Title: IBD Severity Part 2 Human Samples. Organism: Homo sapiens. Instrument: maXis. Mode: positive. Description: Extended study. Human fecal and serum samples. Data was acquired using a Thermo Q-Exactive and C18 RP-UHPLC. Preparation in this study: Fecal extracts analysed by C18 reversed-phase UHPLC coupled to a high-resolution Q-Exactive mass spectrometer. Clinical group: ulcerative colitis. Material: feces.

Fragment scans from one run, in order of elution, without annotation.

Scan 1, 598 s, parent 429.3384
165.091 (0.620)
166.092 (0.726)
316.899 (0.513)
427.306 (1.000)

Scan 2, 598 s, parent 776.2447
223.064 (0.423)
297.086 (0.200)
299.060 (0.440)
355.069 (1.000)
356.070 (0.424)
357.069 (0.278)
359.030 (0.232)
371.102 (0.524)
372.103 (0.299)
429.087 (0.299)

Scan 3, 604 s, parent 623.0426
331.953 (0.106)
393.969 (0.113)
413.975 (0.180)
415.976 (0.186)
455.987 (0.175)
475.995 (0.218)
477.988 (0.342)
540.005 (1.000)
541.004 (0.084)
558.018 (0.331)

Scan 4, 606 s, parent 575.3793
207.984 (0.030)
209.055 (0.342)
210.055 (0.084)
475.352 (1.000)
476.353 (0.376)
477.355 (0.069)
493.363 (0.143)
494.369 (0.049)
561.679 (0.034)
575.377 (0.170)

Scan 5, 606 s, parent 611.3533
80.947 (0.047)
209.057 (0.092)
355.076 (0.053)
475.351 (1.000)
476.356 (0.218)
477.357 (0.080)
493.362 (0.142)
575.369 (0.304)
576.373 (0.117)
609.329 (0.048)

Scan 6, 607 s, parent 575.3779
196.051 (0.021)
209.054 (0.369)
210.057 (0.031)
475.351 (1.000)
476.353 (0.293)
477.361 (0.068)
493.361 (0.073)
494.367 (0.027)
573.480 (0.031)
575.370 (0.112)

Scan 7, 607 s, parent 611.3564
123.041 (0.050)
209.057 (0.270)
475.350 (1.000)
476.355 (0.310)
477.355 (0.057)
493.360 (0.146)
553.392 (0.054)
575.371 (0.270)
576.369 (0.128)
609.352 (0.049)

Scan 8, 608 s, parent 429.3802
135.079 (0.080)
137.096 (0.127)
149.095 (0.181)
163.110 (0.118)
165.091 (1.000)
166.095 (0.139)
175.114 (0.087)
177.090 (0.196)
191.107 (0.169)
205.122 (0.111)

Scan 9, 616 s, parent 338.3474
69.070 (0.745)
79.054 (0.372)
81.069 (0.629)
83.085 (1.000)
93.069 (0.449)
95.085 (0.566)
97.065 (0.408)
97.100 (0.515)
107.085 (0.459)
121.100 (0.379)

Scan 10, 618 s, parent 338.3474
69.070 (0.960)
79.054 (0.385)
81.070 (0.865)
83.086 (1.000)
93.069 (0.628)
95.086 (0.677)
97.102 (0.923)
107.084 (0.466)
111.080 (0.535)
121.099 (0.453)

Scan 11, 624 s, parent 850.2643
297.079 (0.225)
299.061 (0.302)
355.070 (1.000)
356.072 (0.343)
357.066 (0.255)
359.030 (0.236)
371.100 (0.605)
372.104 (0.514)
429.088 (0.334)
445.121 (0.206)

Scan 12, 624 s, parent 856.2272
223.064 (0.437)
299.066 (0.401)
300.063 (0.360)
355.072 (0.667)
357.067 (0.475)
359.028 (0.542)
371.100 (0.450)
372.103 (0.450)
373.100 (1.000)
431.085 (0.385)

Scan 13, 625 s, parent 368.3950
69.072 (0.641)
81.072 (0.567)
88.075 (1.000)
95.085 (0.343)
121.099 (0.534)
225.031 (0.326)
237.109 (0.337)

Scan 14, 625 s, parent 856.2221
223.063 (0.312)
355.072 (0.882)
356.070 (0.596)
357.068 (1.000)
371.103 (0.643)
372.101 (0.470)
373.100 (0.340)
374.101 (0.262)
431.089 (0.457)
447.118 (0.373)

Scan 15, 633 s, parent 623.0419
393.967 (0.124)
413.980 (0.085)
415.973 (0.127)
455.988 (0.168)
475.996 (0.156)
477.990 (0.333)
540.006 (0.765)
541.010 (0.171)
558.018 (0.251)
623.033 (1.000)

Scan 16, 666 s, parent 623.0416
123.040 (0.070)
226.946 (0.108)
415.970 (0.152)
455.987 (0.165)
475.994 (0.090)
477.982 (0.113)
540.008 (1.000)
541.010 (0.096)
558.013 (0.226)
623.033 (0.685)

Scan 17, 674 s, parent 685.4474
685.436 (1.000)

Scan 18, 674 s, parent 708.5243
495.272 (0.556)
496.270 (0.172)
551.328 (1.000)
552.336 (0.366)
607.390 (0.954)
608.396 (0.530)
609.390 (0.127)
663.454 (0.953)
664.455 (0.292)
665.460 (0.146)

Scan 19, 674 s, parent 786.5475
122.097 (0.299)
124.087 (1.000)
125.091 (0.090)
496.265 (0.060)
551.329 (0.206)
552.333 (0.091)
607.390 (0.345)
608.393 (0.095)
663.462 (0.229)
664.448 (0.086)

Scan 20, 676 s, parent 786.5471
122.097 (0.222)
124.086 (1.000)
125.089 (0.091)
226.952 (0.063)
551.324 (0.167)
607.394 (0.272)
608.394 (0.081)
663.460 (0.344)
664.452 (0.205)
665.453 (0.053)

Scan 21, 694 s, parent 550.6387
80.948 (0.724)
90.977 (1.000)
103.013 (0.462)
148.986 (0.398)
208.102 (0.378)
293.132 (0.481)
547.374 (0.628)

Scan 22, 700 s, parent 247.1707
83.061 (0.065)
107.061 (0.149)
124.087 (1.000)
125.091 (0.036)
148.086 (0.202)

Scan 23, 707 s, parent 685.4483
115.962 (0.491)
123.042 (0.472)
216.923 (0.546)
226.955 (1.000)
243.947 (0.577)
323.151 (0.442)
345.064 (0.423)
463.006 (0.362)
683.620 (0.380)

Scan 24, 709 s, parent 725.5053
226.951 (0.199)
323.147 (0.056)
420.887 (0.081)
681.354 (0.062)
685.439 (1.000)
686.436 (0.692)
687.453 (0.086)
706.144 (0.055)
723.368 (0.069)
725.496 (0.070)

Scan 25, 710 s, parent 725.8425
216.922 (0.075)
226.948 (0.112)
325.157 (0.055)
352.894 (0.059)
420.884 (0.078)
423.039 (0.042)
685.340 (0.049)
685.437 (1.000)
686.439 (0.217)
687.441 (0.091)

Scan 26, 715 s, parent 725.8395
216.922 (0.054)
226.952 (0.172)
352.898 (0.067)
682.966 (0.048)
685.439 (1.000)
686.444 (0.354)
687.439 (0.097)
722.452 (0.068)
723.430 (0.068)
725.835 (0.172)

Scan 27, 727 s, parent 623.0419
90.977 (0.135)
158.964 (0.508)
216.923 (0.257)
226.951 (0.518)
477.987 (0.271)
540.008 (0.890)
541.007 (0.127)
558.013 (0.412)
620.320 (0.127)
623.035 (1.000)

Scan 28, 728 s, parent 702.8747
90.976 (0.032)
158.964 (0.144)
226.952 (1.000)
227.955 (0.033)
294.939 (0.061)
362.927 (0.251)
430.915 (0.120)
498.899 (0.023)

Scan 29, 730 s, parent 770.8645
90.975 (0.035)
158.965 (0.118)
226.951 (1.000)
227.954 (0.026)
294.938 (0.100)
310.932 (0.035)
362.926 (0.316)
363.933 (0.030)
430.913 (0.204)
498.904 (0.054)

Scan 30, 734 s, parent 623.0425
331.953 (0.083)
393.971 (0.223)
413.976 (0.103)
415.972 (0.106)
455.990 (0.128)
475.993 (0.147)
477.989 (0.439)
540.006 (1.000)
541.007 (0.118)
558.018 (0.278)

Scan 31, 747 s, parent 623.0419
351.962 (0.097)
393.970 (0.187)
413.976 (0.135)
415.975 (0.103)
455.986 (0.221)
475.993 (0.198)
477.989 (0.435)
540.006 (1.000)
541.010 (0.091)
558.017 (0.347)

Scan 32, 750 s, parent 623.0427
331.955 (0.083)
393.970 (0.171)
415.972 (0.095)
455.987 (0.118)
475.992 (0.144)
477.989 (0.322)
540.006 (0.782)
541.009 (0.107)
558.016 (0.308)
623.033 (1.000)

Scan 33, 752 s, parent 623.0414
331.960 (0.077)
393.977 (0.141)
413.986 (0.096)
415.978 (0.088)
455.993 (0.139)
476.002 (0.128)
477.997 (0.320)
540.016 (0.830)
558.027 (0.237)
623.041 (1.000)
